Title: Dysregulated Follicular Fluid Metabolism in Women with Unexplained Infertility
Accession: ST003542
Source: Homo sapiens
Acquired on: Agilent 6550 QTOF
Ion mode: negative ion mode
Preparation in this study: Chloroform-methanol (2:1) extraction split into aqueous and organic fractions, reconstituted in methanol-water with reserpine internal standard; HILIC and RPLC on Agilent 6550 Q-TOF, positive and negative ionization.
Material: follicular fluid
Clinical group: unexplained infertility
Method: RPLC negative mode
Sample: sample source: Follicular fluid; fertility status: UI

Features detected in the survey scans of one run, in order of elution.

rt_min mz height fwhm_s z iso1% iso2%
22.30 140.9515 4.6e2 21 - - -
22.31 272.9023 6.5e2 23 - - -
22.31 162.9976 6.3e2 7 - - -
22.31 228.9572 6.0e2 11 - - -
22.31 194.9000 5.0e2 7 - - -
22.31 224.9940 4.8e2 15 - - -
22.31 181.8918 4.4e2 14 - - -
22.35 165.8338 7.6e2 29 - - -
22.35 266.9836 6.8e2 19 - - -
22.35 141.8665 6.3e2 10 - - -
22.35 296.9461 5.8e2 23 - - -
22.35 260.9254 5.4e2 20 - - -
22.35 282.9944 3.8e2 13 - - -
22.35 308.9967 3.6e2 9 - - -
22.37 115.9171 5.4e2 31 - - -
22.37 202.8218 5.2e2 17 - - -
22.37 212.8866 5.0e2 10 - - -
22.38 137.0209 3.5e2 12 - - -
22.38 330.9759 3.2e2 7 - - -
22.38 110.9222 3.1e2 11 - - -
22.40 242.9829 8.5e2 16 - - -
22.40 214.9218 6.5e2 24 - - -
22.40 204.8223 6.3e2 17 - - -
22.40 176.9132 6.3e2 19 - - -
22.40 264.9882 4.6e2 5 - - -
22.40 286.8760 3.9e2 6 - - -
22.42 182.9867 6.3e2 13 - - -
22.42 230.8999 5.4e2 8 - - -
22.42 320.7358 4.0e2 5 - - -
22.43 159.8560 8.2e2 33 - - -
22.43 170.9847 6.6e2 44 - - -
22.43 270.8594 5.5e2 6 - - -
22.43 268.9820 4.8e2 25 - - -
22.45 280.9353 7.3e2 11 - - -
22.45 372.9264 4.3e2 25 - - -
22.45 408.8933 4.1e2 11 - - -
22.45 258.9968 3.9e2 16 - - -
22.47 252.8960 5.1e2 13 - - -
22.47 144.9426 3.9e2 36 - - -
22.47 306.9948 3.8e2 8 - - -
22.47 236.9285 3.8e2 19 - - -
22.47 258.9770 3.8e2 9 - - -
22.47 169.0056 3.3e2 8 - - -
22.48 214.8506 5.4e2 28 - - -
22.48 263.8467 5.3e2 82 - - -
22.48 250.9905 4.8e2 9 - - -
22.48 262.9888 4.6e2 10 - - -
22.48 126.8998 3.7e2 13 - - -
22.48 236.8894 3.5e2 9 - - -
22.50 266.7874 6.1e2 8 - - -
22.50 240.9868 4.8e2 12 - - -
22.50 228.9883 4.8e2 16 - - -
22.50 216.9183 4.7e2 18 - - -
22.50 228.8471 3.9e2 12 - - -
22.50 407.8963 2.8e2 13 - - -
22.52 120.9342 5.7e2 18 - - -
22.52 186.9936 4.6e2 10 - - -
22.52 176.9930 4.1e2 24 - - -
22.52 214.9897 4.1e2 6 - - -
22.52 322.7349 2.6e2 12 - - -
22.55 223.8357 1.6e3 29 - - -
22.55 270.9775 4.7e2 9 - - -
22.55 232.9813 3.6e2 14 - - -
22.57 264.9847 5.9e2 21 - - -
22.57 318.9922 4.1e2 21 - - -
22.57 338.9811 4.0e2 9 - - -
22.57 284.9909 3.4e2 13 - - -
22.57 304.9910 3.3e2 10 - - -
22.57 272.7908 3.1e2 8 - - -
22.58 134.8633 1.1e3 19 - - -
22.58 258.8169 4.8e2 9 - - -
22.58 298.9005 4.0e2 9 - - -
22.58 114.9302 3.9e2 10 - - -
22.60 157.9033 6.5e2 53 - - -
22.60 200.9957 3.7e2 15 - - -
22.64 168.9834 5.3e2 18 - - -
22.65 210.9285 6.9e2 7 - - -
22.65 133.8838 5.6e2 37 - - -
22.65 230.9990 4.5e2 11 - - -
22.65 310.9079 4.2e2 10 - - -
22.65 128.9937 4.2e2 41 - - -
22.65 138.9616 4.1e2 9 - - -
22.65 276.9847 4.0e2 8 - - -
22.65 146.0213 2.6e2 8 - - -
22.67 180.9724 9.9e2 10 - - -
22.67 136.8597 6.7e2 8 - - -
22.67 230.9004 5.4e2 7 - - -
22.67 202.9911 5.3e2 9 - - -
22.67 244.9803 4.5e2 20 - - -
22.67 312.9044 4.2e2 6 - - -
22.67 210.9948 3.4e2 8 - - -
22.69 210.9444 6.8e2 19 - - -
22.69 124.8877 5.7e2 17 - - -
22.69 280.9838 4.4e2 12 - - -
22.69 300.9871 3.7e2 11 - - -
22.69 291.0021 3.5e2 14 - - -
22.70 260.9244 6.3e2 20 - - -
22.70 158.9502 4.6e2 15 - - -
22.70 168.9880 4.5e2 14 - - -
22.70 196.9825 3.8e2 20 - - -
